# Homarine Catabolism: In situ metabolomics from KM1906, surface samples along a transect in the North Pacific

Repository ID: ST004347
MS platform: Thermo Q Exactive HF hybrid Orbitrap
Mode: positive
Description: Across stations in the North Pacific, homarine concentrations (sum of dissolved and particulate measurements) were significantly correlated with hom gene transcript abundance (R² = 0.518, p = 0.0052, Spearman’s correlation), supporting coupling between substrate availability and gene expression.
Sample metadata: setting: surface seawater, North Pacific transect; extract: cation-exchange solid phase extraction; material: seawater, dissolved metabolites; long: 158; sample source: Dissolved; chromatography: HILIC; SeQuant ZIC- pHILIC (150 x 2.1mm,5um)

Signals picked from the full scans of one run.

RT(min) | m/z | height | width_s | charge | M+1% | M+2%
17.91 | 335.910 | 1.6e5 | 17 | - | - | -
17.91 | 360.907 | 1.5e5 | 20 | - | - | -
17.91 | 340.866 | 1.5e5 | 20 | - | - | -
17.91 | 307.946 | 1.4e5 | 21 | - | - | -
17.91 | 362.848 | 1.1e5 | 22 | - | - | -
17.91 | 328.834 | 1.0e5 | 25 | - | - | -
17.96 | 306.852 | 3.2e5 | 23 | - | - | -
17.96 | 75.056 | 2.9e5 | 16 | - | - | -
17.97 | 347.879 | 9.0e4 | 22 | - | - | -
18.19 | 75.056 | 3.0e5 | 5 | - | - | -
18.21 | 123.041 | 1.7e5 | 127 | - | - | -
18.33 | 342.855 | 1.9e5 | 13 | - | - | -
18.33 | 124.087 | 1.8e5 | 7 | - | - | -
18.33 | 354.926 | 9.6e4 | 13 | - | - | -
18.35 | 337.899 | 3.6e5 | 13 | - | - | -
18.38 | 364.837 | 1.4e5 | 13 | - | - | -
18.40 | 112.062 | 2.0e5 | 12 | - | - | -
18.41 | 100.076 | 2.2e5 | 11 | 1 | 8 | -
18.52 | 61.040 | 3.5e5 | 14 | - | - | -
18.52 | 396.916 | 9.7e4 | 202 | - | - | -
18.57 | 62.061 | 3.3e5 | 33 | - | - | -
18.57 | 75.056 | 3.1e5 | 23 | - | - | -
18.71 | 64.017 | 2.0e5 | 12 | - | - | -
18.71 | 278.903 | 1.1e5 | 235 | - | - | -
18.72 | 124.087 | 1.9e5 | 23 | - | - | -
18.78 | 61.040 | 4.0e5 | 12 | - | - | -
18.86 | 64.017 | 1.8e5 | 27 | - | - | -
18.92 | 400.888 | 1.7e5 | 239 | - | - | -
19.07 | 62.061 | 3.1e5 | 6 | - | - | -
19.07 | 112.062 | 1.1e5 | 19 | - | - | -
19.13 | 98.072 | 1.9e5 | 97 | - | - | -
19.14 | 100.076 | 2.1e5 | 39 | - | - | -
19.24 | 62.061 | 3.2e5 | 25 | - | - | -
19.25 | 124.087 | 1.9e5 | 40 | - | - | -
19.33 | 119.069 | 2.2e5 | 31 | - | - | -
19.42 | 100.076 | 1.9e5 | 27 | - | - | -
19.50 | 72.081 | 1.3e5 | 8 | - | - | -
19.56 | 64.017 | 1.8e5 | 23 | - | - | -
19.60 | 75.056 | 3.0e5 | 9 | - | - | -
19.64 | 64.017 | 1.6e5 | 9 | - | - | -
19.83 | 72.081 | 1.8e5 | 41 | - | - | -
19.85 | 100.076 | 2.0e5 | 16 | - | - | -
19.86 | 119.069 | 2.3e5 | 20 | - | - | -
19.92 | 75.056 | 3.1e5 | 18 | - | - | -
20.02 | 75.056 | 3.2e5 | 10 | - | - | -
20.16 | 64.017 | 1.9e5 | 25 | - | - | -
20.28 | 112.062 | 1.4e5 | 3 | - | - | -
20.30 | 75.056 | 3.1e5 | 13 | - | - | -
20.31 | 62.061 | 3.0e5 | 48 | 1 | 4 | -
20.31 | 100.076 | 2.3e5 | 35 | - | - | -
20.31 | 98.072 | 2.1e5 | 4 | - | - | -
20.31 | 124.087 | 1.7e5 | 73 | - | - | -
20.31 | 137.984 | 1.5e5 | 208 | - | - | -
20.31 | 112.062 | 1.3e5 | 17 | - | - | -
20.42 | 62.061 | 3.0e5 | 18 | - | - | -
20.47 | 97.992 | 3.5e5 | 441 | - | - | -
20.48 | 75.056 | 3.3e5 | 10 | - | - | -
20.50 | 119.069 | 2.4e5 | 34 | - | - | -
20.50 | 123.041 | 1.9e5 | 219 | - | - | -
20.54 | 98.072 | 2.1e5 | 13 | - | - | -
20.62 | 75.056 | 3.4e5 | 29 | - | - | -
20.64 | 119.069 | 2.6e5 | 20 | - | - | -
20.73 | 92.037 | 1.4e5 | 82 | - | - | -
20.76 | 61.040 | 4.7e5 | 186 | 1 | 4 | -
20.84 | 100.076 | 1.9e5 | 18 | - | - | -
20.92 | 60.045 | 1.7e5 | 266 | - | - | -
20.99 | 62.061 | 3.1e5 | 23 | - | - | -
20.99 | 64.017 | 2.6e5 | 56 | - | - | -
21.01 | 96.958 | 1.1e5 | 208 | - | - | -
21.15 | 62.061 | 2.9e5 | 9 | - | - | -
21.15 | 112.062 | 1.8e5 | 4 | - | - | -
21.16 | 72.081 | 2.1e5 | 70 | - | - | -
21.18 | 100.076 | 2.4e5 | 51 | - | - | -
21.20 | 64.017 | 2.2e5 | 6 | - | - | -
21.20 | 98.072 | 2.0e5 | 36 | - | - | -
21.21 | 75.056 | 3.4e5 | 58 | - | - | -
21.26 | 62.061 | 2.9e5 | 47 | - | - | -
21.26 | 124.087 | 1.7e5 | 28 | - | - | -
21.27 | 75.100 | 1.3e5 | 183 | - | - | -
21.30 | 98.072 | 2.1e5 | 30 | 1 | 6 | -
21.40 | 203.956 | 1.0e5 | 226 | - | - | -
21.60 | 137.984 | 1.3e5 | 30 | - | - | -
21.82 | 98.072 | 2.0e5 | 4 | - | - | -
21.83 | 259.148 | 4.6e5 | 259 | - | - | -
21.83 | 112.062 | 2.9e5 | 9 | - | - | -
21.83 | 202.922 | 2.7e5 | 192 | - | - | -
21.83 | 164.930 | 1.0e5 | 116 | - | - | -
21.85 | 64.017 | 2.2e5 | 49 | - | - | -
21.85 | 142.948 | 9.9e4 | 205 | - | - | -
21.89 | 143.040 | 9.9e4 | 145 | - | - | -
21.94 | 128.954 | 2.7e6 | 202 | 1 | 1 | 1
21.94 | 62.983 | 4.7e5 | 239 | - | - | -
21.94 | 234.918 | 3.1e5 | 49 | - | - | -
21.94 | 162.929 | 2.0e5 | 234 | - | - | -
